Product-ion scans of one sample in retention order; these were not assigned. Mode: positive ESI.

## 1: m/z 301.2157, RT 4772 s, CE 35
185.0049,"4"; 209.0935,"3"; 223.1441,"3"; 225.2198,"30"; 227.1815,"7"; 241.0910,"4"; 243.1723,"30"; 265.2484,"16"; 283.1465,"100"; 286.0677,"11"

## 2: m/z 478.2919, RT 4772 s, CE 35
337.2621,"17"; 338.3191,"14"; 339.3571,"58"; 462.2303,"100"; 463.3252,"5"

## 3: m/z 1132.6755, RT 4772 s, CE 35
478.8743,"51"; 482.1383,"19"; 504.6548,"51"; 587.2172,"25"; 661.9027,"23"; 737.1668,"20"; 953.6593,"100"; 1071.3990,"96"

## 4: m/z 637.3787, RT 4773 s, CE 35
208.1987,"9"; 301.1562,"3"; 302.1860,"12"; 313.2454,"56"; 314.2367,"100"; 356.0750,"4"; 383.9211,"4"; 385.7390,"5"; 439.2233,"8"; 440.3012,"19"; 457.3370,"27"; 458.2660,"88"; 475.2269,"12"; 476.2398,"14"; 505.3052,"4"; 620.3348,"14"

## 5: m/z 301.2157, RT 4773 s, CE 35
209.1042,"4"; 225.1431,"28"; 227.1076,"7"; 241.2056,"4"; 243.2039,"25"; 265.1936,"15"; 283.1956,"100"; 286.0959,"14"

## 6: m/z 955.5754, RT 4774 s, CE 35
337.3196,"21"; 460.2856,"24"; 478.1901,"100"; 554.1700,"9"; 605.2668,"4"; 743.4467,"9"; 793.4659,"11"; 936.9663,"7"

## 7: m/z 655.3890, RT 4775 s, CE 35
235.1083,"18"; 276.1930,"17"; 289.3218,"16"; 295.1539,"18"; 325.3104,"19"; 367.3259,"16"; 377.3088,"15"; 418.3284,"17"; 455.7097,"19"; 483.7941,"17"; 492.3113,"21"; 493.2632,"15"; 501.6934,"27"; 526.9453,"21"; 583.3752,"23"; 595.9402,"21"; 597.4097,"28"; 599.4951,"29"; 616.7316,"23"; 619.1233,"20"; 625.3576,"35"; 639.1693,"100"

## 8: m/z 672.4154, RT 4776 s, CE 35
230.0706,"8"; 251.0754,"11"; 292.8594,"13"; 311.0260,"10"; 313.2712,"29"; 326.3802,"10"; 330.9539,"76"; 357.1153,"10"; 407.4423,"9"; 465.4828,"8"; 474.9124,"16"; 475.5391,"22"; 491.8909,"11"; 492.8589,"35"; 495.4084,"10"; 513.4093,"14"; 606.0688,"12"; 610.6942,"12"; 636.5017,"19"; 637.4186,"70"; 654.4902,"100"; 655.2501,"12"

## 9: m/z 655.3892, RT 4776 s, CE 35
272.9380,"31"; 280.7418,"15"; 378.9149,"27"; 395.3311,"19"; 403.4604,"26"; 444.3927,"13"; 473.3885,"22"; 491.1136,"21"; 500.5171,"17"; 503.5837,"22"; 520.5340,"13"; 523.2844,"77"; 524.8754,"18"; 527.4020,"12"; 557.0755,"26"; 563.2874,"13"; 577.2769,"14"; 595.4247,"66"; 597.5516,"43"; 623.2349,"42"; 636.5097,"100"; 637.5853,"93"

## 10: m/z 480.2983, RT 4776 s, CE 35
337.3506,"12"; 338.3072,"13"; 339.2271,"49"; 419.1553,"4"; 460.2945,"4"; 462.2841,"100"

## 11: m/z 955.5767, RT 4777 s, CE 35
306.9261,"5"; 337.2197,"10"; 460.2013,"11"; 478.0802,"100"; 478.7855,"4"; 495.0994,"4"; 531.1347,"4"; 542.0541,"4"; 578.3538,"5"; 626.0786,"5"; 627.3670,"9"; 679.5196,"7"; 753.3450,"7"; 793.7560,"6"; 796.6147,"16"; 835.5348,"11"; 867.6342,"7"; 884.4344,"6"; 894.1835,"6"; 911.8000,"4"; 936.7087,"9"; 937.5000,"4"

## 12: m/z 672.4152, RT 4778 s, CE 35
313.1385,"58"; 313.7454,"36"; 321.6974,"19"; 325.1155,"25"; 331.3301,"36"; 339.1153,"24"; 340.9957,"48"; 475.2233,"90"; 492.5023,"25"; 510.3152,"27"; 514.1992,"27"; 558.4207,"19"; 565.3089,"45"; 572.8554,"23"; 626.8364,"39"; 628.3017,"21"; 629.2884,"31"; 637.2331,"100"; 646.6381,"32"; 653.4214,"30"; 654.1417,"85"; 654.8683,"46"

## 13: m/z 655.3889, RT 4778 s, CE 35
233.1827,"17"; 255.3034,"15"; 309.9707,"14"; 321.3965,"16"; 349.0101,"16"; 383.2800,"16"; 384.9379,"18"; 385.9211,"16"; 427.1022,"15"; 444.6927,"20"; 491.0485,"36"; 507.3452,"26"; 523.3393,"24"; 551.2501,"19"; 553.6456,"16"; 565.2639,"16"; 595.4174,"36"; 605.2781,"23"; 609.5256,"21"; 623.2485,"43"; 636.5683,"24"; 637.4990,"100"

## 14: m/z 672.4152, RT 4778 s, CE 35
208.8501,"19"; 283.0945,"18"; 292.9527,"33"; 339.1654,"18"; 355.2136,"30"; 369.2092,"19"; 381.4681,"44"; 407.3123,"22"; 413.2778,"22"; 445.8857,"24"; 451.2255,"20"; 475.1423,"24"; 491.6776,"22"; 499.2410,"20"; 511.2936,"42"; 519.7470,"23"; 587.5510,"26"; 601.3170,"23"; 626.9565,"29"; 641.2789,"29"; 643.7942,"39"; 655.6331,"100"

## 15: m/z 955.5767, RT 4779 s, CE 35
337.2992,"11"; 460.2917,"11"; 478.1839,"100"; 478.8545,"3"; 667.3895,"6"; 693.4125,"5"; 793.4449,"3"; 803.1068,"3"; 868.5613,"4"

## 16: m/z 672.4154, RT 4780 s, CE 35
307.3428,"20"; 313.3882,"29"; 330.0085,"27"; 331.0845,"24"; 352.1775,"17"; 458.3872,"17"; 475.4003,"50"; 480.1726,"33"; 481.5053,"27"; 492.4972,"100"; 523.7159,"32"; 564.3837,"20"; 583.7908,"19"; 611.8281,"21"; 625.4854,"58"; 626.4871,"38"; 629.2764,"23"; 637.2991,"67"; 639.9346,"20"; 653.7219,"78"; 654.5857,"90"; 656.7263,"38"

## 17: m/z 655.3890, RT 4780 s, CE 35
224.0607,"16"; 343.3947,"15"; 355.1897,"24"; 365.1235,"15"; 367.1517,"15"; 385.2415,"19"; 395.3510,"12"; 437.3092,"14"; 453.2203,"17"; 491.2886,"40"; 493.4420,"20"; 509.4553,"26"; 525.4291,"52"; 538.2032,"13"; 581.4788,"75"; 589.0740,"15"; 595.1584,"12"; 597.1964,"21"; 611.4191,"15"; 622.4131,"13"; 624.6784,"31"; 637.1074,"100"

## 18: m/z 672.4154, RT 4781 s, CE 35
283.2555,"35"; 313.1351,"62"; 340.8716,"36"; 403.4529,"39"; 405.1274,"34"; 427.3877,"48"; 467.3315,"51"; 492.6600,"34"; 497.1888,"72"; 541.5295,"47"; 542.2151,"48"; 565.2226,"70"; 599.2444,"38"; 611.9883,"62"; 614.3008,"50"; 615.4062,"42"; 629.2480,"91"; 637.4034,"41"; 638.2941,"100"; 641.2208,"55"; 652.4086,"34"; 655.1989,"68"

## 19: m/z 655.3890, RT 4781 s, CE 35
254.2841,"43"; 333.1680,"38"; 364.9976,"30"; 369.2433,"36"; 378.7731,"22"; 397.3195,"25"; 426.2234,"20"; 442.7316,"24"; 452.8976,"21"; 482.3653,"24"; 491.3975,"21"; 496.1729,"21"; 508.5305,"18"; 566.6944,"47"; 582.2363,"24"; 589.8973,"23"; 593.6542,"53"; 595.0784,"30"; 596.4368,"46"; 619.6382,"21"; 637.7662,"60"; 638.4841,"100"

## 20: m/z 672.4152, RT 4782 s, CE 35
293.0349,"18"; 295.2731,"32"; 341.0898,"16"; 353.3945,"19"; 367.2761,"16"; 398.9791,"27"; 437.1789,"16"; 441.1931,"22"; 443.5350,"17"; 467.5295,"18"; 493.2746,"32"; 543.4975,"33"; 577.3588,"16"; 579.2521,"25"; 583.1520,"37"; 587.2457,"38"; 613.6100,"47"; 615.3530,"45"; 615.9614,"41"; 619.5305,"23"; 641.6101,"20"; 655.4390,"100"

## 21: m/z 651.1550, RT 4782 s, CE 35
271.0596,"100"; 433.1108,"5"; 519.0274,"60"; 565.1186,"5"

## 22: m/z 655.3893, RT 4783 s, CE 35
281.3083,"15"; 294.3152,"20"; 318.3472,"31"; 391.9493,"42"; 423.2366,"29"; 450.3021,"37"; 492.1390,"28"; 515.5579,"35"; 517.2237,"17"; 525.8119,"30"; 557.0417,"42"; 579.5062,"16"; 585.2440,"20"; 593.5363,"19"; 598.3251,"15"; 607.7674,"100"; 608.4896,"19"; 610.2891,"24"; 611.9847,"36"; 620.4794,"24"; 638.4586,"84"; 639.2123,"45"

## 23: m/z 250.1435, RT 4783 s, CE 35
95.0527,"20"; 109.0842,"5"; 114.1289,"7"; 116.1359,"12"; 121.9317,"13"; 145.1873,"8"; 162.0785,"18"; 172.1179,"13"; 174.1821,"100"; 175.1690,"17"; 175.8469,"23"; 180.1654,"69"; 204.1657,"60"; 205.1518,"5"; 205.7956,"8"; 206.8809,"6"; 208.2234,"15"; 209.1497,"20"; 220.7881,"32"; 222.0996,"12"; 235.2501,"60"

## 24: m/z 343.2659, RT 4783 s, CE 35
307.2708,"4"; 325.2490,"100"

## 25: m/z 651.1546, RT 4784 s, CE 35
271.1565,"100"; 433.1547,"4"; 475.1860,"3"; 519.1037,"60"; 565.0880,"4"

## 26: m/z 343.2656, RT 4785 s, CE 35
307.3386,"4"; 324.6605,"14"; 325.2906,"100"

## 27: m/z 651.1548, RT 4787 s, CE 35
271.1079,"100"; 433.1422,"5"; 519.0587,"54"; 565.0613,"4"

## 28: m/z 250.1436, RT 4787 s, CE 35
81.0680,"8"; 101.9166,"6"; 106.1078,"11"; 108.8789,"8"; 117.9843,"6"; 132.9069,"7"; 152.0733,"6"; 161.8202,"6"; 172.8842,"15"; 174.1258,"84"; 175.1962,"6"; 176.1314,"17"; 178.2254,"14"; 179.8685,"27"; 187.1525,"20"; 204.1211,"38"; 206.0556,"8"; 207.1626,"12"; 222.1075,"31"; 229.0247,"6"; 232.1742,"100"; 235.1548,"37"

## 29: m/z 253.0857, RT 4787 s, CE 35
129.0666,"8"; 151.0707,"100"; 162.0851,"3"; 169.1040,"6"; 179.1164,"4"; 185.0056,"4"; 195.1215,"5"; 197.1358,"4"; 207.1658,"5"; 211.0734,"5"; 217.1309,"9"; 224.1505,"5"; 225.0792,"20"; 234.9826,"32"; 237.9840,"21"; 239.1333,"3"; 253.0825,"62"

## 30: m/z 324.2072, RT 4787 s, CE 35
268.1319,"100"

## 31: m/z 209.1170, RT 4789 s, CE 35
167.9977,"34"; 177.0349,"10"; 181.0863,"13"; 194.0459,"100"

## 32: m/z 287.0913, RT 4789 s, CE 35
201.0472,"4"; 202.1275,"7"; 203.0009,"100"

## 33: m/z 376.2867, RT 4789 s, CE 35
109.1030,"18"; 113.0178,"8"; 125.0513,"7"; 168.9185,"10"; 197.1965,"14"; 211.1785,"6"; 280.6889,"7"; 288.1848,"9"; 300.3143,"9"; 308.2196,"8"; 312.2642,"13"; 315.3283,"11"; 317.1336,"19"; 318.3671,"8"; 330.0016,"21"; 331.1371,"34"; 341.0504,"44"; 343.7152,"11"; 346.3698,"9"; 357.6646,"56"; 358.3622,"100"; 359.2587,"35"

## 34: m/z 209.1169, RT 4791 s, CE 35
168.0220,"34"; 177.0346,"9"; 181.0346,"12"; 194.0541,"100"

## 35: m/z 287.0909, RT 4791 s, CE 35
201.0090,"4"; 203.0028,"100"

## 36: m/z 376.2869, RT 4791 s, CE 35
141.0341,"13"; 153.1296,"17"; 172.8296,"12"; 224.9430,"12"; 236.1272,"13"; 246.1362,"10"; 262.0228,"19"; 267.1430,"19"; 272.8701,"21"; 298.9174,"15"; 320.2215,"14"; 323.1286,"10"; 325.0112,"23"; 334.2407,"12"; 336.1490,"11"; 341.2542,"15"; 345.2860,"14"; 345.9327,"17"; 347.9982,"14"; 357.3128,"34"; 358.3654,"100"; 359.1999,"33"

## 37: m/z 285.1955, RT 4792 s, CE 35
124.9601,"6"; 142.1202,"68"; 144.0245,"100"; 161.0226,"20"; 267.1351,"18"; 268.2004,"19"

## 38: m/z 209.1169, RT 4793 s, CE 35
167.9826,"33"; 177.0405,"8"; 181.0170,"11"; 194.0324,"100"

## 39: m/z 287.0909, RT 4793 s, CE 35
202.2470,"8"; 202.9555,"100"

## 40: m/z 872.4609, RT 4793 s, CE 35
349.4005,"10"; 412.4161,"7"; 443.4058,"8"; 453.4655,"10"; 475.6601,"7"; 483.4487,"6"; 499.4767,"35"; 500.4982,"10"; 587.1907,"8"; 609.5250,"6"; 639.4926,"31"; 657.2914,"66"; 675.3638,"100"; 695.3706,"8"; 710.4277,"9"; 712.4993,"6"; 754.9374,"5"; 785.3074,"7"; 811.4252,"5"; 819.3872,"30"; 854.3471,"18"; 855.2629,"5"

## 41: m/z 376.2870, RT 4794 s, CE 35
148.1618,"19"; 150.8262,"23"; 165.0116,"15"; 167.9844,"16"; 176.1502,"28"; 208.1398,"14"; 214.2304,"14"; 225.8232,"21"; 250.2527,"37"; 311.0140,"23"; 313.3193,"14"; 314.2596,"20"; 325.3254,"14"; 327.1713,"58"; 330.2771,"33"; 332.1409,"17"; 344.1020,"16"; 347.3306,"17"; 358.4120,"100"; 359.3112,"61"; 361.2366,"20"; 367.1864,"40"

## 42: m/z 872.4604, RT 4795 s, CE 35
294.2637,"10"; 425.3268,"20"; 499.4703,"49"; 501.4315,"8"; 513.3757,"11"; 557.4745,"10"; 565.6825,"18"; 582.6367,"10"; 583.6536,"16"; 603.5735,"25"; 622.0034,"11"; 639.4353,"27"; 657.4344,"95"; 675.3244,"100"; 692.4575,"38"; 710.7714,"14"; 740.1142,"19"; 811.7282,"23"; 819.4891,"38"; 828.1716,"12"; 844.8641,"19"; 854.1965,"11"

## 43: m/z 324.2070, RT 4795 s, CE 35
268.1551,"100"

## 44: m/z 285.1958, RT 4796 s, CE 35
97.0721,"5"; 125.0050,"9"; 142.0189,"68"; 143.9790,"100"; 161.0313,"28"; 187.0257,"3"; 222.9183,"3"; 267.1544,"12"; 268.1998,"19"

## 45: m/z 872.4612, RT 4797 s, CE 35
295.1138,"5"; 343.2302,"7"; 409.3815,"4"; 425.3488,"18"; 481.3655,"13"; 483.7238,"4"; 492.1741,"5"; 499.3222,"37"; 500.4845,"8"; 537.2584,"4"; 544.2448,"5"; 609.5744,"5"; 621.4963,"6"; 639.3128,"32"; 657.2454,"100"; 668.2557,"6"; 674.8134,"12"; 675.4366,"66"; 801.4210,"9"; 819.5378,"6"; 840.5938,"12"; 854.3346,"7"

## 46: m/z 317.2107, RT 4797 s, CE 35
118.9862,"11"; 135.0970,"5"; 137.0120,"9"; 145.0905,"5"; 147.0718,"20"; 151.0636,"4"; 171.0714,"3"; 175.0473,"10"; 188.9788,"58"; 207.1761,"7"; 223.1685,"14"; 233.1663,"24"; 237.2166,"11"; 239.2260,"3"; 241.1868,"4"; 243.1379,"6"; 261.0167,"4"; 263.1621,"7"; 281.1717,"23"; 285.1528,"5"; 289.2934,"4"; 299.2383,"100"

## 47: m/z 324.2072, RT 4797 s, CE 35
212.1242,"3"; 268.1453,"100"

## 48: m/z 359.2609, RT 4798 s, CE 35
107.0307,"4"; 135.0630,"5"; 194.9779,"3"; 204.9092,"5"; 209.1958,"3"; 211.1919,"4"; 233.0848,"5"; 265.1865,"4"; 273.1521,"5"; 298.0869,"3"; 302.0356,"4"; 308.7897,"3"; 313.3499,"7"; 314.1236,"5"; 323.2146,"14"; 341.2962,"100"; 342.1808,"10"; 344.1531,"4"

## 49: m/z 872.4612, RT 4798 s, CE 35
391.7304,"12"; 427.2449,"11"; 487.3624,"12"; 500.4407,"63"; 501.4692,"12"; 509.4386,"14"; 517.1053,"14"; 522.3412,"19"; 538.8431,"16"; 540.2538,"23"; 549.3411,"15"; 566.3401,"18"; 583.4257,"26"; 615.1776,"28"; 640.4090,"22"; 657.5812,"35"; 658.4517,"100"; 676.0215,"88"; 676.7407,"33"; 820.0645,"11"; 820.7988,"15"; 855.4206,"41"

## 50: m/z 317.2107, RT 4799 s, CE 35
119.0187,"10"; 137.0786,"6"; 145.1187,"4"; 147.0553,"25"; 150.9164,"5"; 171.0321,"4"; 175.0795,"13"; 189.0518,"71"; 207.1770,"8"; 223.2251,"10"; 229.1736,"4"; 231.1120,"6"; 232.0657,"5"; 233.1239,"34"; 237.1871,"5"; 243.1615,"6"; 253.0988,"5"; 263.1871,"7"; 271.1512,"6"; 281.0953,"28"; 289.2241,"5"; 299.2419,"100"

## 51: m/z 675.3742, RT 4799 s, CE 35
227.2265,"4"; 333.3130,"12"; 337.2739,"4"; 407.3352,"11"; 425.2969,"9"; 445.2819,"6"; 449.3547,"4"; 455.2195,"4"; 481.1265,"7"; 499.4686,"68"; 500.5472,"18"; 533.3260,"25"; 534.4135,"65"; 537.5910,"4"; 547.2950,"10"; 555.4731,"8"; 565.3621,"27"; 583.3673,"45"; 601.2285,"12"; 621.4992,"10"; 639.3348,"29"; 657.3428,"100"

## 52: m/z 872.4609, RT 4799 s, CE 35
423.3353,"13"; 487.3359,"14"; 499.6060,"34"; 500.5148,"61"; 501.3407,"12"; 509.1970,"13"; 511.5935,"12"; 521.5573,"11"; 548.4133,"13"; 581.4488,"15"; 640.3094,"37"; 658.4188,"100"; 675.1818,"11"; 675.8486,"39"; 676.4554,"96"; 711.5972,"18"; 745.3538,"13"; 809.0289,"22"; 813.5758,"14"; 838.0340,"35"; 839.4924,"21"; 841.2496,"26"

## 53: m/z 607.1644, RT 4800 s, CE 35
271.1798,"100"; 475.0878,"63"; 589.2322,"4"

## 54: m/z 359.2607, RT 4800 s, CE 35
135.1671,"5"; 177.2050,"6"; 187.0662,"3"; 215.0376,"3"; 223.1386,"3"; 245.1917,"4"; 251.2189,"9"; 298.3119,"6"; 322.9948,"3"; 327.0824,"4"; 329.3529,"3"; 341.3599,"100"; 342.2296,"4"; 345.8212,"3"

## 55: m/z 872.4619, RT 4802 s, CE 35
408.3619,"17"; 426.2999,"15"; 439.2040,"9"; 457.1577,"8"; 499.3824,"12"; 500.3987,"34"; 501.4645,"24"; 542.4833,"9"; 555.2377,"8"; 565.6006,"11"; 640.4362,"35"; 657.5483,"14"; 658.3289,"100"; 675.3444,"49"; 676.3934,"79"; 685.1044,"8"; 697.3950,"8"; 711.7894,"9"; 743.3236,"17"; 815.5491,"18"; 820.6076,"25"; 829.5757,"10"

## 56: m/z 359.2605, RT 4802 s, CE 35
105.9742,"5"; 156.8367,"3"; 184.0070,"3"; 191.0856,"3"; 197.0447,"4"; 251.2319,"12"; 257.2247,"6"; 259.2843,"7"; 271.0387,"4"; 277.9775,"4"; 280.1588,"3"; 323.2171,"5"; 327.3528,"5"; 341.3043,"100"; 342.2654,"5"

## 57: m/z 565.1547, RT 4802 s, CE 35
271.0694,"100"; 433.1843,"42"

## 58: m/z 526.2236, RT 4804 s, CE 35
213.0876,"34"; 266.2842,"35"; 280.1924,"34"; 298.2082,"47"; 341.0242,"33"; 344.1757,"32"; 351.3315,"33"; 353.9940,"29"; 359.0790,"30"; 393.8476,"54"; 424.3173,"35"; 437.2371,"51"; 439.9468,"40"; 444.2188,"44"; 445.3240,"30"; 466.1935,"90"; 467.9049,"54"; 480.4625,"100"; 490.7563,"69"; 507.4212,"89"; 508.2690,"30"; 509.2999,"50"

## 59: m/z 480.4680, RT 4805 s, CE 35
223.1087,"8"; 235.0264,"4"; 246.1866,"4"; 252.7963,"4"; 256.2221,"4"; 277.0247,"4"; 289.3535,"9"; 339.3820,"21"; 357.0785,"5"; 375.2448,"4"; 406.3155,"4"; 412.4044,"6"; 420.1210,"4"; 423.4942,"12"; 424.1391,"7"; 431.4231,"4"; 434.2055,"6"; 438.2380,"4"; 444.8706,"5"; 453.4005,"4"; 462.3270,"100"; 463.4818,"17"

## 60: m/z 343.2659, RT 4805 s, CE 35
151.0782,"3"; 307.3655,"4"; 325.2686,"100"

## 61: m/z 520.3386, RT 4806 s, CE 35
184.0537,"100"; 271.1287,"4"; 272.0344,"8"; 335.3243,"9"; 502.3764,"63"

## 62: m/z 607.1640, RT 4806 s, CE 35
271.0759,"100"; 475.1524,"59"

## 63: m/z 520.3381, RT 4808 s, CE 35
183.9595,"100"; 271.0699,"4"; 272.0643,"4"; 502.3627,"65"

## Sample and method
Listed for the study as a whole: Petroselinum crispum, blank sample
MS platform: LTQ-FT (Thermo Fisher Scientific)
Sample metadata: organism: Petroselinum crispum; cultivar: Paramount; tissue: shoot; treatment: greenhouse grown
Title: LC-MS analysis of parsley
Repository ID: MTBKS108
